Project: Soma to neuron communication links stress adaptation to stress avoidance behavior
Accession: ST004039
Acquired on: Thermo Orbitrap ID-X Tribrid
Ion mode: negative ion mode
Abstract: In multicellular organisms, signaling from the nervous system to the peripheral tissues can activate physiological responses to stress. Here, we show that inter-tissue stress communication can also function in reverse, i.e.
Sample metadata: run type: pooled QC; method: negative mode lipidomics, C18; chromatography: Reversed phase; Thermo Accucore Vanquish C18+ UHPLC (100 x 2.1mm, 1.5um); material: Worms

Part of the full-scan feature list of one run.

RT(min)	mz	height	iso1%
10.15	1350.8466	8.2e4	-
10.15	274.1012	6.2e4	-
10.15	446.2474	6.0e4	-
10.15	483.3322	5.8e4	-
10.15	346.1585	5.5e4	-
10.15	485.3116	5.3e4	-
10.15	673.3438	5.2e4	-
10.15	362.1899	5.0e4	-
10.15	261.1706	4.8e4	-
10.17	692.3229	2.8e5	-
10.17	844.5100	2.6e5	48
10.17	1348.8430	1.7e5	-
10.17	667.3317	1.2e5	-
10.17	589.3227	1.1e5	-
10.17	569.2963	1.0e5	-
10.17	798.5284	9.1e4	-
10.17	669.4733	7.3e4	66
10.17	434.2110	6.8e4	-
10.17	793.6071	6.3e4	-
10.17	563.3070	4.9e4	-
10.20	673.4805	8.6e4	-
10.20	455.2647	7.8e4	-
10.20	575.3435	7.7e4	-
10.20	357.2643	6.1e4	-
10.20	409.3319	5.8e4	-
10.20	381.3007	5.5e4	-
10.20	302.1690	5.4e4	-
10.20	439.3062	5.2e4	-
10.22	934.5776	1.3e5	65
10.22	779.4857	1.1e5	-
10.22	325.2747	6.0e4	-
10.25	724.5145	1.9e5	38
10.25	705.4728	1.7e5	-
10.25	461.2753	1.1e5	-
10.25	838.5586	9.0e4	-
10.25	410.3636	7.9e4	-
10.25	295.1186	6.9e4	-
10.25	836.5429	4.8e4	-
10.27	861.5484	2.4e5	59
10.27	722.4639	9.5e4	62
10.27	781.5029	7.2e4	-
10.30	473.2390	1.6e5	-
10.30	816.5533	7.2e4	-
10.33	897.5483	1.8e5	37
10.33	808.5126	7.7e4	62
10.33	289.9925	4.9e4	-
10.35	685.4803	1.1e5	49
10.35	748.5121	6.3e4	-
10.35	792.5655	5.7e4	-
10.38	662.4763	4.1e5	42
10.38	712.4915	3.6e5	45
10.38	555.3834	7.3e4	-
10.38	577.3228	5.3e4	-
10.38	270.2154	4.7e4	-
10.40	724.4914	2.1e5	57
10.40	427.3061	9.0e4	-
10.40	791.5907	8.9e4	-
10.40	810.4021	5.7e4	-
10.40	409.2955	5.0e4	-
10.43	297.0470	2.2e5	-
10.43	314.0774	1.4e5	-
10.43	315.0752	9.3e4	-
10.43	869.5628	6.5e4	-
10.43	365.2673	5.4e4	-
10.43	254.2205	5.2e4	-
10.45	948.5932	3.1e5	56
10.45	760.5125	2.6e5	60
10.45	388.2054	5.3e4	-
10.48	787.6296	2.9e5	47
10.48	849.6198	1.9e5	-
10.50	700.3234	3.1e5	33
10.50	728.5231	1.1e5	-
10.50	257.2396	4.8e4	-
10.53	467.4465	4.5e5	34
10.53	598.3051	2.1e5	46
10.55	910.5777	2.4e5	47
10.55	766.5380	2.2e5	51
10.55	735.4962	1.5e5	-
10.55	421.3295	1.2e5	-
10.55	453.3946	8.3e4	-
10.58	776.5228	2.6e5	37
10.58	499.4728	1.7e5	-
10.61	814.5594	1.2e5	57
10.61	457.3168	5.3e4	-
10.61	345.1187	4.7e4	-
10.63	778.5381	3.0e5	39
10.63	688.4915	1.6e5	40
10.63	828.6268	6.0e4	-
10.63	831.5498	5.0e4	-
10.66	885.5483	2.2e5	53
10.66	795.6464	1.6e5	-
10.66	878.6517	7.3e4	58
10.66	485.3117	5.0e4	-
10.68	410.3636	3.7e5	27
10.68	782.5330	9.0e4	-
10.68	573.3279	5.9e4	-
10.71	671.5464	2.3e5	50
10.71	754.5379	1.3e5	52
10.71	798.5283	1.2e5	55
10.71	385.2592	1.0e5	-
10.71	743.4866	9.1e4	-
10.71	355.2486	7.8e4	-
10.71	591.3021	6.2e4	-
10.71	872.5617	5.8e4	-
10.73	737.5121	1.7e5	-
10.73	707.4886	1.5e5	45
10.73	794.4945	8.5e4	-
10.73	393.2126	5.5e4	-
10.73	507.2444	4.8e4	-
10.76	744.5178	2.5e5	46
10.76	662.4761	1.1e5	-
10.76	782.4950	6.2e4	-
10.76	785.5327	5.6e4	-
10.76	559.2757	5.5e4	-
10.76	543.2806	4.7e4	-
10.78	747.5172	2.3e5	33
10.78	820.5101	1.0e5	-
10.78	311.1135	5.2e4	-
10.81	770.5332	4.3e5	51
10.81	898.5776	1.5e5	58
10.81	664.3961	8.6e4	-
10.81	420.2317	6.2e4	-
10.81	376.1691	6.2e4	-
10.81	323.1499	5.9e4	-
10.81	543.3172	5.8e4	-
10.81	395.1919	5.1e4	-
10.81	314.1325	4.9e4	-
10.83	792.5533	4.2e5	49
10.83	413.3269	7.3e4	-
10.83	353.3058	6.2e4	-
10.83	411.2021	6.2e4	-
10.83	395.3163	6.2e4	-
10.83	334.1587	4.9e4	-
10.83	589.2863	4.8e4	-
10.83	346.1585	4.7e4	-
10.86	600.5204	1.1e5	-
10.86	435.1867	6.0e4	-
10.86	499.3273	5.5e4	-
10.86	758.5327	4.9e4	-
10.88	778.5595	4.8e4	-
10.91	832.5098	3.0e5	57
10.94	861.5483	1.0e5	-
10.96	840.5746	4.0e5	63
10.96	682.2824	2.6e5	27
10.96	685.2567	1.2e5	-
10.96	824.5438	8.5e4	-
10.96	784.5489	6.3e4	-
10.99	948.5931	1.3e5	-
10.99	425.3996	1.1e5	-
10.99	598.5049	5.5e4	-
11.04	700.3235	3.6e5	34
11.04	651.2513	7.7e4	55
11.06	864.5748	1.6e5	46
11.06	716.5231	1.0e5	61
11.06	878.5339	8.5e4	60
11.09	699.4963	3.3e5	-
11.09	744.5540	5.0e4	-
11.11	960.5932	2.7e5	60
11.11	416.0216	6.4e4	-
11.11	469.3168	5.1e4	-
11.14	804.5533	7.3e4	-
11.14	445.2804	6.4e4	-
11.14	881.5658	4.9e4	-
11.14	471.3323	4.8e4	-
11.16	664.3964	3.5e5	39
11.16	812.5439	2.0e5	50
11.16	657.4732	1.8e5	44
11.16	409.2956	5.1e4	-
11.19	662.4762	2.8e5	36
11.19	365.2674	5.1e4	-
11.19	477.3065	4.7e4	-
11.21	936.5933	1.4e5	60
11.21	481.4258	5.9e4	-
11.21	545.3329	4.7e4	-
11.24	898.5777	8.6e4	62
11.24	836.5437	7.5e4	62
11.24	587.3071	4.8e4	-
11.27	778.5592	3.4e5	47
11.27	746.5125	3.0e5	55
11.27	775.5959	1.8e5	47
11.27	832.5101	9.5e4	-
11.27	321.1917	5.4e4	-
11.27	267.1601	5.0e4	-
11.27	453.3944	4.8e4	-
11.29	742.5390	1.7e5	42
11.29	413.2905	7.6e4	-
11.29	301.0928	5.9e4	-
11.29	497.3844	5.7e4	-
11.29	309.1342	5.5e4	-
11.29	415.3061	5.3e4	-
11.32	683.4888	1.4e5	56
11.32	483.3687	5.8e4	-
11.32	469.2440	5.4e4	-
11.34	563.4678	1.9e5	36
11.34	1472.0698	1.1e5	72
11.34	796.5487	7.0e4	-
11.37	768.5518	6.2e4	-
11.37	459.2960	5.6e4	-
11.37	416.2366	4.9e4	-
11.42	792.5539	3.4e5	50
11.42	770.5331	1.5e5	53
11.42	757.5018	1.4e5	-
11.42	651.2516	6.7e4	-
11.44	924.5934	2.4e5	55
11.44	587.4891	1.3e5	-
11.47	845.5651	5.8e4	-
11.47	521.2600	5.0e4	-
11.47	465.2340	5.0e4	-
11.49	353.3421	2.7e5	25
11.49	808.5488	1.9e5	52
11.49	886.5782	9.8e4	-
11.49	770.4952	6.6e4	-
11.49	573.3279	5.5e4	-
11.49	381.3007	4.7e4	-
11.49	331.2125	4.7e4	-
11.52	758.5332	1.9e5	45
11.52	796.5108	5.7e4	-
11.54	824.5439	9.3e4	62
11.54	375.2384	6.9e4	-
11.54	416.2368	5.4e4	-
11.57	790.5385	1.2e5	44
11.57	802.5594	1.1e5	-
11.57	1484.0693	9.3e4	91
11.57	761.5327	8.9e4	-
11.57	808.5117	7.1e4	-
11.57	589.3588	4.9e4	-
11.59	898.5778	2.5e5	53
11.59	819.5502	7.8e4	-
11.62	655.5515	3.6e5	46
11.62	880.6060	2.8e5	55
11.65	774.5282	1.3e5	48
11.65	305.1241	5.6e4	-
11.65	404.2004	4.7e4	-
11.67	555.3838	4.3e5	40
11.67	773.5329	1.5e5	-
11.67	780.5536	1.2e5	-
11.67	826.5596	6.0e4	-
11.67	774.5639	5.9e4	-
11.67	529.3015	5.4e4	-
11.67	485.3481	4.8e4	-
11.67	446.2474	4.7e4	-
11.70	788.5892	1.4e5	-
11.70	742.5387	1.4e5	52
11.70	748.5278	1.3e5	-
11.70	725.5124	7.9e4	-
11.70	365.2672	6.1e4	-
11.70	835.5118	5.5e4	-
11.70	290.1325	5.3e4	-
11.72	660.5418	3.6e5	39
11.72	645.4732	2.2e5	47
11.72	669.5307	1.5e5	-
11.72	719.5822	1.4e5	-
11.72	787.5876	6.7e4	-
11.72	334.1587	6.1e4	-
11.72	349.1864	5.7e4	-
11.72	782.5333	5.5e4	-
11.72	605.3177	5.2e4	-
11.72	373.2593	4.9e4	-
11.72	425.2904	4.9e4	-
11.75	643.5516	2.8e5	43
11.75	689.4950	1.6e5	-
11.75	936.5936	1.1e5	-
11.75	739.5701	9.2e4	-
11.75	687.4966	6.9e4	-
11.75	743.6040	6.0e4	-
11.75	258.1062	5.3e4	-
11.77	674.5200	1.6e5	30
11.77	359.2072	1.5e5	-
11.77	614.5363	1.3e5	-
11.77	858.5259	7.5e4	-
11.77	563.3071	5.0e4	-
11.77	439.3789	4.9e4	-
11.80	713.5120	2.8e5	-
11.80	671.5784	1.2e5	-
11.80	733.5623	9.8e4	-
11.80	545.2965	9.1e4	-
11.80	346.1585	6.6e4	-
11.80	257.2121	5.8e4	-
11.80	948.5932	5.1e4	-
11.80	281.1030	5.0e4	-
11.80	875.5640	4.7e4	-
11.82	657.5308	2.9e5	36
11.82	730.5388	1.3e5	57
11.82	1425.1557	8.1e4	-
11.82	478.2734	4.8e4	-
11.85	797.6033	1.3e5	48
11.87	529.4471	3.2e5	27
11.90	800.5440	3.5e5	58
11.92	894.6249	1.0e5	-
11.92	709.5044	8.6e4	-
11.95	761.5326	1.9e5	50
11.95	587.4890	8.4e4	-
11.98	671.4888	4.3e5	43
11.98	499.2909	5.2e4	-
11.98	477.3065	5.0e4	-
12.00	950.6087	1.3e5	44
12.00	796.5101	1.1e5	-
12.00	387.2384	8.2e4	-
12.00	1486.0853	6.3e4	-
12.00	485.2752	6.1e4	-
12.00	545.3329	4.9e4	-
12.03	808.5487	2.2e5	58
12.03	424.3792	9.5e4	-
12.03	469.2440	4.8e4	-
12.05	301.2171	5.1e4	-
12.05	381.3007	4.7e4	-
12.08	778.5387	1.2e5	-
12.08	796.5487	8.5e4	-
12.10	743.5317	1.9e5	-
12.10	399.2384	1.5e5	-
12.10	603.4480	1.0e5	-
12.10	1482.0544	9.2e4	-
12.10	962.6085	7.3e4	-
12.10	559.3486	6.4e4	-
12.10	531.2444	6.0e4	-
12.10	455.3012	4.7e4	-
12.13	822.5260	1.9e5	46
12.13	522.4886	9.7e4	-
12.13	784.5108	7.4e4	-
12.13	441.2854	6.9e4	-
12.13	1474.0847	6.4e4	80
12.13	474.2863	5.2e4	-
12.13	503.2130	4.9e4	-
12.15	764.5226	3.1e5	53
12.15	585.4847	1.1e5	-
12.15	403.2698	8.7e4	-
12.15	513.2702	5.3e4	-
12.15	838.5954	4.8e4	-
12.18	397.2956	5.9e4	-
12.18	781.5581	5.2e4	-
12.20	854.5904	2.9e5	57
12.20	772.5491	7.4e4	-
12.20	517.2287	5.3e4	-
12.20	844.5970	5.1e4	-
12.20	395.1920	5.0e4	-
12.23	820.5491	6.7e4	-
12.23	331.2125	5.6e4	-
12.23	349.1865	4.8e4	-
12.25	281.1758	4.7e4	-
12.28	700.3730	1.2e5	46
12.28	792.5539	1.1e5	-
12.28	796.5106	1.0e5	-
12.31	778.5382	9.2e4	-
12.31	645.2950	8.6e4	-
12.31	748.5279	7.9e4	-
12.31	612.5203	7.4e4	-
12.33	1486.0853	1.7e5	102
12.33	892.6057	1.2e5	64
12.33	751.5277	6.6e4	-
12.33	455.3740	6.1e4	-
12.33	1474.0850	6.1e4	-
12.33	281.1031	5.9e4	-
12.36	784.5487	4.5e5	53
12.36	816.5752	1.6e5	45
12.36	830.5386	1.1e5	-
12.36	561.3279	5.3e4	-
12.38	788.5442	2.6e5	39
12.38	758.5330	2.0e5	45
12.38	280.2362	6.2e4	-
12.41	850.5587	8.5e4	-
12.41	257.2396	5.3e4	-
12.43	912.5934	3.6e5	46
12.43	787.5485	2.3e5	-
12.43	401.2177	1.9e5	-
12.43	657.5309	1.1e5	-
12.43	833.5655	1.0e5	-
12.43	815.6199	7.7e4	-
12.46	443.4104	1.5e5	-
12.46	485.3116	5.1e4	-
12.48	794.5694	2.6e5	53
12.48	767.6033	2.1e5	53
12.48	894.6215	2.1e5	61
12.48	760.5273	1.3e5	68
12.48	676.4916	1.3e5	-
12.48	810.5637	5.9e4	-
12.48	409.3320	5.1e4	-
12.51	806.5692	1.8e5	48
12.51	314.0773	9.3e4	-
12.51	834.5262	6.4e4	-
12.51	537.3461	5.1e4	-
12.53	723.5200	2.3e5	52
12.53	297.0470	1.9e5	-
12.53	826.5591	1.6e5	61
12.53	256.1997	9.5e4	-
12.53	339.1810	7.3e4	-
12.53	305.1241	6.5e4	-
12.53	529.3017	6.2e4	-
12.53	457.3168	5.6e4	-
12.53	427.3425	5.6e4	-
12.53	416.2367	5.0e4	-
12.56	842.5901	2.6e5	-
12.56	701.5123	9.6e4	-
12.56	764.4768	9.3e4	-
12.56	644.5468	6.8e4	-
12.56	321.1917	6.5e4	-
12.56	700.4792	6.5e4	-
12.56	267.1601	5.7e4	-
12.56	517.2288	5.3e4	-
12.56	483.3324	5.3e4	-
12.56	446.2475	4.7e4	-
